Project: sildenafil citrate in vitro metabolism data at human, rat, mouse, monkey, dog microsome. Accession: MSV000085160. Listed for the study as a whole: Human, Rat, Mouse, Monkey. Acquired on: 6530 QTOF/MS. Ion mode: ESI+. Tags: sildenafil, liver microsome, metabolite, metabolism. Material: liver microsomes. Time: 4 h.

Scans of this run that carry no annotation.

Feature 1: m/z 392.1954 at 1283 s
- 100.0485 1000
- 136.0615 719
- 251.1058 361
- 340.8361 304
- 186.9140 271
- 221.9943 238
- 151.0752 200
- 274.8295 197
- 156.9573 196
- 157.0694 195

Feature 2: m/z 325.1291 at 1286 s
- 202.9079 1000
- 134.9917 889
- 220.9213 642
- 101.0588 615
- 180.0585 605
- 107.0350 588
- 200.9206 389
- 130.9854 388
- 196.9611 380
- 178.9541 365

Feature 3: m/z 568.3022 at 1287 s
- 101.0492 1000
- 100.0506 825
- 118.0579 718
- 132.0755 627
- 403.8446 626
- 236.8769 503
- 316.0327 443
- 392.8518 442
- 143.0727 437
- 309.1787 340

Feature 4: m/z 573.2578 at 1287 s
- 573.2573 1000
- 404.8675 243
- 343.1239 192
- 326.9679 171
- 315.1041 130
- 347.2024 120
- 272.8724 87
- 456.7906 82
- 302.9134 79
- 406.9670 70

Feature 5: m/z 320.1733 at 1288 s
- 125.0632 1000
- 130.8843 658
- 177.0155 638
- 243.9299 609
- 195.0211 598
- 205.9027 567
- 132.0304 424
- 112.9712 414
- 158.9263 410
- 202.9022 369

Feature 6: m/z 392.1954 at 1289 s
- 100.0515 1000
- 175.8693 616
- 174.8546 481
- 244.8624 458
- 224.9798 413
- 231.1456 409
- 136.0636 287
- 156.0746 278
- 104.0606 241
- 176.8938 191

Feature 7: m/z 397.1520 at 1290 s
- 166.9879 1000
- 232.8710 837
- 281.9189 750
- 176.0229 709
- 282.8912 609
- 324.1473 461
- 103.0485 431
- 272.0710 428
- 315.9440 417
- 171.1203 386

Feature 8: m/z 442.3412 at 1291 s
- 111.0437 1000
- 141.0675 593
- 136.0625 477
- 327.6553 384
- 204.1371 375
- 391.7935 371
- 244.9870 358
- 227.9066 317
- 244.8548 280
- 308.9010 247

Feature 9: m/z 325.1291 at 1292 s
- 202.9079 1000
- 220.9191 576
- 146.0394 481
- 147.0780 453
- 184.9004 448
- 126.8741 405
- 128.8698 339
- 192.8820 335
- 241.1619 329
- 176.9602 316

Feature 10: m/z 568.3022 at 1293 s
- 100.0464 1000
- 226.0843 863
- 205.0639 666
- 195.1113 627
- 182.9365 581
- 127.0343 577
- 547.2957 559
- 181.0238 552
- 209.1028 552
- 301.0715 504

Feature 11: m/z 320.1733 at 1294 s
- 100.0488 1000
- 198.9267 484
- 105.0713 349
- 174.9054 274
- 169.0814 257
- 142.9794 213
- 140.9498 212
- 173.9519 162
- 132.9151 152
- 156.0829 125

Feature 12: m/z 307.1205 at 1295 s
- 217.0531 1000
- 202.0267 964
- 133.0639 455
- 161.0598 422
- 189.0553 299
- 174.0343 257
- 118.0409 240
- 202.9084 208
- 133.9986 201
- 203.0325 183

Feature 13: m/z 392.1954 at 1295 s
- 136.0593 1000
- 100.0468 715
- 274.8404 699
- 256.9684 533
- 242.9965 531
- 129.0649 511
- 172.9278 420
- 260.8533 401
- 276.1240 376
- 320.0587 331

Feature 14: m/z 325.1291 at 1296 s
- 202.9174 1000
- 184.8916 568
- 123.0785 364
- 193.8754 346
- 220.9219 320
- 178.9442 300
- 129.0192 270
- 143.0089 226
- 177.9678 179
- 123.9762 156

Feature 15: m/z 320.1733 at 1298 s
- 190.9252 1000
- 112.0054 964
- 101.0462 722
- 121.0607 683
- 142.9109 667
- 155.0222 428
- 112.9640 418
- 217.0529 414
- 118.9672 411
- 130.8866 410

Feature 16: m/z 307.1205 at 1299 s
- 217.0522 1000
- 202.0255 855
- 161.0596 726
- 218.0520 396
- 189.0567 369
- 133.0645 330
- 146.0361 317
- 202.9033 235
- 174.0302 221
- 175.0340 148

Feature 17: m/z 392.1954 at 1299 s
- 100.0465 1000
- 291.8326 412
- 101.0490 307
- 136.0636 250
- 120.0378 195
- 201.8872 185
- 324.0040 169
- 202.8746 157
- 320.8140 149
- 209.8619 139

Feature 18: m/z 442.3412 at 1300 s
- 322.8904 1000
- 248.1231 430
- 243.9810 372
- 164.0400 309
- 107.0145 308
- 199.1750 300
- 264.1802 297
- 299.0490 278
- 214.9138 272
- 183.0289 245

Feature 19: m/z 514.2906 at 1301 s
- 378.8302 1000
- 100.0499 768
- 184.9606 710
- 239.0473 469
- 378.8861 420
- 295.1508 393
- 352.8205 325
- 311.8801 324
- 458.9874 299
- 350.8822 291

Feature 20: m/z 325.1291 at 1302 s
- 202.9111 1000
- 196.9642 688
- 114.9884 514
- 126.8706 432
- 220.9280 301
- 121.0599 277
- 156.9607 274
- 224.1629 243
- 156.9870 243
- 144.0005 237

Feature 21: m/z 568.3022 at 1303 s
- 100.0455 1000
- 251.1183 189
- 113.0591 181
- 419.8000 133
- 101.0454 120
- 221.1122 102
- 330.9192 92
- 434.7978 90
- 399.2096 89
- 309.0493 83

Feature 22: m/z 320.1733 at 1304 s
- 100.0477 1000
- 202.9064 698
- 196.9637 316
- 142.9260 259
- 144.9222 258
- 167.0074 214
- 203.0247 198
- 140.9622 198
- 144.9788 194
- 127.0725 175

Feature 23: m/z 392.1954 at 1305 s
- 100.0478 1000
- 214.9672 800
- 256.9057 533
- 231.9106 474
- 150.0481 400
- 124.9352 305
- 121.1057 281
- 136.0646 260
- 156.9531 256
- 217.0471 248

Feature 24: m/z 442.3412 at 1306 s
- 227.0068 1000
- 166.0912 750
- 130.0658 637
- 431.9596 604
- 161.0554 541
- 173.9772 369
- 106.0838 366
- 140.9120 324
- 338.8264 260
- 340.8665 244

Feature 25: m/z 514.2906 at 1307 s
- 117.0520 1000
- 199.1305 640
- 239.9085 601
- 251.0805 422
- 239.1146 378
- 100.0482 376
- 350.1104 373
- 215.1282 347
- 215.0692 343
- 284.9120 312

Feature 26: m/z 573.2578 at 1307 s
- 573.2642 1000
- 127.0838 577
- 285.1530 541
- 369.2070 427
- 503.2167 389
- 106.0447 343
- 422.8095 334
- 436.8545 320
- 193.0790 292
- 347.8572 269

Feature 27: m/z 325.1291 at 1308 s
- 202.9022 1000
- 178.9491 627
- 220.9205 478
- 139.0744 457
- 116.9919 326
- 184.8946 309
- 162.9340 300
- 137.0916 296
- 126.8754 277
- 120.9504 243

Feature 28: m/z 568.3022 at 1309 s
- 100.0476 1000
- 137.0430 333
- 159.0546 264
- 435.7687 263
- 386.0477 254
- 324.9370 214
- 185.1073 193
- 185.0273 182
- 129.1044 181
- 410.7850 181

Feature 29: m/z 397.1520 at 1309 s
- 220.9155 1000
- 200.0174 762
- 192.9756 681
- 183.0853 648
- 154.0910 580
- 105.0798 564
- 277.8669 528
- 206.9188 514
- 274.9370 503
- 242.8703 490

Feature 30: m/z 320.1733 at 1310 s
- 202.9100 1000
- 162.9284 876
- 143.0300 552
- 144.9058 433
- 105.0647 432
- 154.9571 410
- 130.8950 408
- 178.9375 400
- 177.0504 377
- 140.9273 361

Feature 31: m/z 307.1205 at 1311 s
- 161.0595 1000
- 217.0507 897
- 202.0278 639
- 133.0630 378
- 146.0385 267
- 189.0584 238
- 118.0395 198
- 202.9057 176
- 218.0557 176
- 173.0569 147

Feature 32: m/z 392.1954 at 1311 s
- 100.0479 1000
- 136.0637 850
- 178.0801 472
- 140.9122 396
- 108.0477 385
- 133.0399 367
- 137.9623 248
- 111.0584 224
- 319.9644 208
- 190.9199 203

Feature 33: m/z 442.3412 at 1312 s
- 214.0554 1000
- 301.0844 535
- 252.8248 530
- 387.2349 427
- 319.9042 411
- 373.9788 327
- 302.8468 300
- 280.8387 269
- 316.8661 269
- 200.8968 247

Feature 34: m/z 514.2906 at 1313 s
- 199.8921 1000
- 176.0948 234
- 181.0968 192
- 123.0383 184
- 388.9438 164
- 200.0610 152
- 171.1037 150
- 199.1306 138
- 379.8209 129
- 117.0553 129

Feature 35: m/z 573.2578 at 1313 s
- 135.0446 1000
- 136.0551 992
- 501.2302 724
- 343.1256 689
- 100.0450 663
- 277.7978 602
- 238.9947 598
- 253.1120 562
- 345.3716 504
- 307.7632 430

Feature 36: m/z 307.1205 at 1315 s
- 217.0519 1000
- 161.0591 924
- 202.0276 513
- 133.0639 500
- 146.0361 498
- 118.0429 405
- 189.0558 334
- 160.0474 169
- 174.0347 162
- 145.0337 155

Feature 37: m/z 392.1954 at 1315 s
- 270.8180 1000
- 196.9569 768
- 136.0625 738
- 197.8499 672
- 271.8578 520
- 314.2018 466
- 232.8808 459
- 173.0100 441
- 242.8868 440
- 153.1453 362

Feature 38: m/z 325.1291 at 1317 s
- 220.9197 1000
- 202.9061 553
- 262.8875 374
- 205.8933 278
- 122.1059 216
- 267.1323 200
- 116.9755 187
- 125.0603 169
- 219.0661 153
- 133.0345 140

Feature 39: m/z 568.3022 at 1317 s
- 557.7347 1000
- 100.0442 299
- 117.0553 214
- 474.2302 202
- 333.8598 194
- 364.2092 188
- 558.0167 171
- 151.0752 132
- 198.9437 129
- 553.3091 124

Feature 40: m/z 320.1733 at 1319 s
- 100.0491 1000
- 120.9412 399
- 200.9361 337
- 244.8747 336
- 202.9120 292
- 220.9241 276
- 202.0988 265
- 160.9665 251
- 113.9562 214
- 188.8994 208

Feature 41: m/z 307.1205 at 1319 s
- 217.0501 1000
- 118.0399 377
- 202.0285 310
- 161.0612 245
- 133.0666 226
- 218.0537 213
- 189.0588 149
- 190.0567 117
- 146.0346 92
- 103.0541 86

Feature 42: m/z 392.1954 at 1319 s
- 100.0523 1000
- 150.0909 714
- 281.8987 577
- 197.0094 549
- 185.0900 352
- 147.9903 346
- 221.0241 343
- 152.9098 289
- 292.0881 251
- 146.9435 200

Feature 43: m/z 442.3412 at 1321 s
- 150.0414 1000
- 360.8713 985
- 170.9483 914
- 103.9575 485
- 294.9181 452
- 274.8465 436
- 276.8557 420
- 198.8841 305
- 240.8676 267
- 140.9108 244

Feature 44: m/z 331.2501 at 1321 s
- 159.0233 1000
- 162.9056 748
- 145.0371 552
- 108.0918 488
- 136.9317 485
- 105.0688 386
- 200.9398 305
- 228.0771 290
- 144.9161 256
- 280.8941 251

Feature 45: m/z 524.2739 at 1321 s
- 344.0681 1000
- 100.0450 942
- 191.0988 476
- 324.8544 378
- 354.7818 369
- 142.9633 351
- 148.0939 268
- 516.3549 224
- 101.0172 222
- 399.8799 200

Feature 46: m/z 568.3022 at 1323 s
- 100.0467 1000
- 111.0397 309
- 246.8994 285
- 287.8311 258
- 358.1096 249
- 179.0731 244
- 362.0676 234
- 307.1672 223
- 136.0598 213
- 185.0729 212

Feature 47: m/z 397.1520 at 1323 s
- 139.0000 1000
- 163.0709 871
- 201.8866 611
- 235.0355 498
- 246.8577 430
- 124.0293 427
- 232.8788 392
- 142.9059 362
- 215.8634 307
- 178.9411 274

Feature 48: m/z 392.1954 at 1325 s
- 301.0180 1000
- 262.8812 809
- 126.9767 706
- 100.0438 694
- 256.8263 601
- 233.9094 584
- 198.9315 537
- 221.1072 532
- 177.0587 440
- 155.8413 377

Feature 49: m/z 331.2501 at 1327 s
- 105.0695 1000
- 109.0651 797
- 151.1103 681
- 198.9335 636
- 231.0796 633
- 170.9687 519
- 109.0966 513
- 184.8836 462
- 181.9326 352
- 138.9654 344

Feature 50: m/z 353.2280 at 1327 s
- 164.8746 1000
- 202.9070 692
- 221.1043 643
- 105.0572 640
- 145.0930 638
- 117.0687 629
- 159.1180 628
- 214.8618 568
- 205.9746 507
- 145.0533 489

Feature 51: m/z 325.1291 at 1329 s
- 102.9449 1000
- 140.9145 686
- 202.9130 672
- 196.9639 567
- 220.9188 518
- 188.9852 472
- 150.9556 466
- 104.0581 454
- 302.8545 424
- 194.9525 385

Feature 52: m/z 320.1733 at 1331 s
- 100.0466 1000
- 203.0259 400
- 119.0878 297
- 212.0303 292
- 188.9260 275
- 184.9006 241
- 161.9938 238
- 102.9939 234
- 115.0387 226
- 101.0208 217

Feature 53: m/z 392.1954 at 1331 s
- 108.0406 1000
- 137.9624 635
- 100.0493 578
- 140.9208 548
- 217.0439 457
- 256.9090 449
- 218.9313 419
- 207.0733 407
- 156.8794 401
- 204.8784 360

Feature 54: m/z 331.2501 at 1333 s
- 105.0695 1000
- 140.9083 340
- 119.0867 246
- 121.1006 240
- 128.9642 234
- 138.9675 222
- 152.8986 207
- 135.0749 192
- 200.9386 185
- 154.9675 168

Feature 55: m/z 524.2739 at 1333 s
- 100.0475 1000
- 412.4908 827
- 126.9813 445
- 309.1198 344
- 294.7928 307
- 373.1474 271
- 342.8780 257
- 161.0962 250
- 332.8523 244
- 380.1122 182

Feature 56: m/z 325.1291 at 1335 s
- 202.9086 1000
- 107.0853 302
- 196.9143 300
- 220.9209 273
- 151.0335 189
- 125.0934 187
- 277.0699 177
- 116.9726 141
- 178.0842 129
- 136.8729 126

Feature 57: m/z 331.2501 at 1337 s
- 109.1010 1000
- 107.0826 577
- 105.0715 505
- 110.1069 498
- 106.0766 336
- 103.0496 325
- 108.0835 322
- 121.1038 317
- 135.0540 275
- 109.0606 274

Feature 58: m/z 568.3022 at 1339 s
- 100.0476 1000
- 409.7565 363
- 101.0476 287
- 333.1783 287
- 367.1993 179
- 211.1516 171
- 337.1080 156
- 143.0694 150
- 309.1638 139
- 446.1580 126

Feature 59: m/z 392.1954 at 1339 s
- 146.9326 1000
- 136.0582 864
- 193.0855 797
- 158.0485 648
- 117.0352 572
- 119.0307 507
- 213.0734 439
- 102.9436 425
- 152.9081 377
- 335.2032 377

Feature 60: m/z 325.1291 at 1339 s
- 202.9061 1000
- 127.8734 571
- 220.9134 496
- 172.9273 397
- 114.9873 382
- 145.9276 310
- 128.8725 274
- 160.9530 246
- 151.0069 230
- 289.0768 210

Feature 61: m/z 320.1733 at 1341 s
- 184.8922 1000
- 113.9628 725
- 202.9075 672
- 119.0440 573
- 132.9208 532
- 118.9141 489
- 182.9085 478
- 192.8634 407
- 142.9497 317
- 123.1211 291

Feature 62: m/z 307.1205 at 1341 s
- 217.0504 1000
- 161.0599 535
- 202.0267 259
- 146.0368 195
- 162.0617 186
- 189.0551 182
- 174.0303 126
- 133.0620 109
- 134.0059 97
- 105.0708 94

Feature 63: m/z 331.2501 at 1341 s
- 128.9404 1000
- 238.8728 752
- 164.9085 634
- 150.9146 541
- 138.0166 528
- 192.9569 510
- 107.0827 430
- 153.9419 427
- 182.9042 412
- 172.9862 410

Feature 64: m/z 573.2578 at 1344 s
- 573.2583 1000
- 485.2060 389
- 225.0612 361
- 318.0135 284
- 129.1008 191
- 343.1451 174
- 404.8629 169
- 365.8208 153
- 341.8756 130
- 325.1460 110

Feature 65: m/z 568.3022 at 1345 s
- 100.0484 1000
- 199.0642 477
- 247.0601 403
- 140.0691 318
- 394.8042 217
- 163.0769 182
- 414.7815 172
- 350.8418 171
- 392.9717 166
- 380.8961 150

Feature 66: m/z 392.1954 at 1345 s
- 100.0503 1000
- 289.8954 747
- 280.0067 428
- 284.1586 390
- 176.0645 257
- 100.0790 246
- 242.8700 245
- 202.9352 204
- 207.1032 177
- 193.0786 171

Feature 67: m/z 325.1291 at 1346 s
- 202.9114 1000
- 196.9711 433
- 220.9174 380
- 107.0885 308
- 184.8977 220
- 162.0997 210
- 174.9336 209
- 155.0352 188
- 154.8883 188
- 145.0714 178

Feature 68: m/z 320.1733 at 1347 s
- 100.0494 1000
- 202.9123 360
- 156.0819 357
- 130.9296 330
- 100.9276 306
- 140.9503 272
- 132.9621 264
- 125.0605 206
- 144.9079 193
- 144.9411 192

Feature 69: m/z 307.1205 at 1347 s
- 202.0260 1000
- 217.0519 991
- 161.0617 950
- 189.0512 641
- 146.0379 608
- 133.0669 360
- 174.0316 307
- 103.0530 283
- 160.0517 220
- 118.0419 175

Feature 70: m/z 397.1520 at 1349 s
- 101.0618 1000
- 176.8713 955
- 283.0471 752
- 297.9899 581
- 202.9119 533
- 234.9026 508
- 184.8904 471
- 214.8643 419
- 188.9131 417
- 128.0286 275

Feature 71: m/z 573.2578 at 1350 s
- 573.2553 1000
- 343.1220 201
- 158.0936 138
- 271.1229 122
- 353.0955 113
- 239.1033 87
- 264.1640 76
- 327.1864 63
- 501.2629 51
- 309.0973 43

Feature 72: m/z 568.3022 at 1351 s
- 100.0483 1000
- 475.3034 308
- 145.0877 308
- 388.0136 278
- 374.1068 209
- 226.8858 146
- 171.0708 139
- 136.0378 117
- 425.2165 87
- 249.1474 85

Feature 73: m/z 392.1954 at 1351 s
- 258.9015 1000
- 134.0986 696
- 292.8593 678
- 109.0276 675
- 316.9032 637
- 136.0625 608
- 148.9130 543
- 216.8973 509
- 186.9523 388
- 100.0562 365

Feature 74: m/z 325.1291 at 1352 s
- 102.8913 1000
- 220.9194 911
- 202.9128 871
- 123.0770 702
- 222.8722 556
- 176.8698 498
- 217.8906 313
- 203.0045 291
- 214.8492 290
- 135.0032 282

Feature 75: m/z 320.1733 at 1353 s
- 100.0449 1000
- 202.9077 545
- 160.9542 391
- 144.9793 388
- 188.9253 244
- 141.9120 242
- 128.9347 234
- 142.9479 232
- 103.9516 199
- 257.0807 180

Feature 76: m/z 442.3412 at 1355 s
- 113.0170 1000
- 159.0938 896
- 125.0990 722
- 171.8636 561
- 147.0556 507
- 187.1410 390
- 202.9026 363
- 154.9534 352
- 297.8582 323
- 250.8268 312

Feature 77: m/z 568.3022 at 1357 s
- 100.0477 1000
- 143.0699 310
- 139.0309 156
- 465.0682 121
- 281.1321 117
- 422.7598 116
- 117.0509 103
- 101.0504 97
- 378.8585 76
- 160.0552 68

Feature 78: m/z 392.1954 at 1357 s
- 201.8916 1000
- 212.9110 862
- 260.9608 803
- 215.9575 771
- 119.0350 758
- 274.9480 612
- 101.0531 591
- 100.0416 578
- 153.8823 538
- 363.8240 519

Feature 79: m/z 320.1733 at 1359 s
- 202.9159 1000
- 160.9090 809
- 144.9202 665
- 100.0523 656
- 219.9445 649
- 107.0312 515
- 177.0624 502
- 161.0337 489
- 104.1035 487
- 119.0283 461

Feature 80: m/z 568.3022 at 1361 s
- 100.0464 1000
- 197.0848 192
- 293.1375 124
- 137.0643 119
- 144.0711 100
- 136.0725 83
- 117.0623 69
- 511.9909 59
- 373.8782 56
- 140.0683 45

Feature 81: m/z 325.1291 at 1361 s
- 202.9123 1000
- 180.0918 657
- 128.9669 621
- 148.9492 601
- 178.9047 556
- 140.9096 484
- 112.9936 475
- 111.9591 418
- 145.0183 403
- 126.8738 385

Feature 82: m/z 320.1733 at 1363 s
- 202.9108 1000
- 217.0484 642
- 100.0451 628
- 107.0867 398
- 160.0471 369
- 142.0799 357
- 177.9068 308
- 146.9246 286
- 140.9630 269
- 108.9596 258

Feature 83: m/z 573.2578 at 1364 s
- 573.2527 1000
- 501.2234 359
- 343.1353 231
- 129.0343 226
- 253.1022 168
- 429.2218 161
- 272.1237 123
- 370.8085 115
- 345.1430 96
- 291.1865 85

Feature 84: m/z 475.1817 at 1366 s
- 283.1263 1000
- 255.1256 565
- 278.1192 506
- 136.0579 438
- 284.1163 304
- 311.1471 296
- 254.0849 285
- 136.0917 278
- 220.9133 243
- 280.1035 232

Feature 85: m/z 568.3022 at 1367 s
- 100.0485 1000
- 265.0980 145
- 296.9795 113
- 269.0992 80
- 325.1298 73
- 144.9782 69
- 379.9550 61
- 429.0090 59
- 332.8491 49
- 111.0545 47

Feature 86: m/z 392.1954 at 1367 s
- 100.0504 1000
- 108.0353 609
- 154.8754 534
- 150.0587 468
- 169.1012 357
- 175.0531 296
- 128.0613 289
- 272.9066 282
- 156.8868 256
- 180.8848 247

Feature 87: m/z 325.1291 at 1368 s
- 202.9086 1000
- 200.9165 475
- 122.0222 376
- 262.8951 271
- 184.8962 252
- 135.0680 208
- 168.0005 185
- 219.8815 180
- 192.8833 175
- 228.9188 172

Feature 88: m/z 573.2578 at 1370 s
- 573.2566 1000
- 343.1373 193
- 251.0856 80
- 166.0709 64
- 492.7981 62
- 207.9296 58
- 289.1318 55
- 494.8562 48
- 272.1338 42
- 475.2042 40

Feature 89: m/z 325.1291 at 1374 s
- 202.9123 1000
- 220.9141 607
- 172.8641 386
- 244.8810 337
- 119.0850 300
- 127.8790 273
- 123.0778 258
- 140.9032 258
- 296.8203 248
- 152.9989 229

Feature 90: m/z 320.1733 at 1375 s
- 141.0752 1000
- 203.0709 995
- 170.9567 982
- 202.9122 824
- 200.9305 772
- 191.0249 621
- 152.9796 569
- 150.9807 546
- 184.9093 533
- 100.0515 486

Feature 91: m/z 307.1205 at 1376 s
- 217.0493 1000
- 189.0580 570
- 161.0590 522
- 103.0565 423
- 146.0349 393
- 202.0289 378
- 133.0647 240
- 118.0408 238
- 162.0635 228
- 218.0543 227

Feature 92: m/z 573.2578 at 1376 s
- 573.2571 1000
- 343.1380 201
- 501.2283 154
- 271.1101 56
- 367.1254 51
- 179.0676 51
- 112.0913 47
- 119.0863 44
- 185.1091 38
- 457.1879 29

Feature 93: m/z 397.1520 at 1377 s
- 232.8689 1000
- 121.1049 679
- 114.0500 543
- 215.9507 536
- 220.9207 524
- 262.8822 522
- 165.9163 450
- 274.3130 359
- 194.1118 302
- 259.1781 286

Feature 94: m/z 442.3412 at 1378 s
- 267.8417 1000
- 101.0282 740
- 161.0560 507
- 280.8914 398
- 214.9109 392
- 302.8763 338
- 320.0815 279
- 301.0707 267
- 183.9995 258
- 278.0804 249

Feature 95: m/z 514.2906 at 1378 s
- 117.0535 1000
- 100.0456 696
- 149.0668 553
- 161.0834 534
- 367.8025 366
- 311.9067 333
- 214.9172 329
- 181.1242 300
- 325.7666 282
- 123.0386 269

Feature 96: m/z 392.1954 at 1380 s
- 136.0554 1000
- 149.0284 538
- 300.8986 423
- 100.0452 417
- 151.0217 385
- 230.9069 369
- 337.0796 359
- 109.0687 333
- 260.9090 331
- 232.8738 306

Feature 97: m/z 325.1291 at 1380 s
- 184.9007 1000
- 145.0684 935
- 202.9062 861
- 160.9115 673
- 155.8705 583
- 139.9212 519
- 112.9968 500
- 236.1161 490
- 157.0653 467
- 196.1116 466

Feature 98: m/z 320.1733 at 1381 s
- 100.0457 1000
- 134.9540 351
- 123.0801 228
- 189.0487 228
- 122.9444 226
- 165.9863 204
- 182.9012 174
- 220.9234 173
- 194.9141 139
- 159.9118 133

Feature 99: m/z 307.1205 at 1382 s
- 217.0514 1000
- 202.0263 689
- 189.0582 509
- 118.0387 358
- 133.0618 351
- 161.0614 280
- 146.0349 262
- 134.0739 221
- 218.0550 202
- 105.0685 192

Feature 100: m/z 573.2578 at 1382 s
- 573.2579 1000
- 343.1390 356
- 501.2330 206
- 344.1462 95
- 486.2047 59
- 502.2505 52
- 485.1873 42
- 200.0722 38
- 415.1944 32
- 385.1433 30
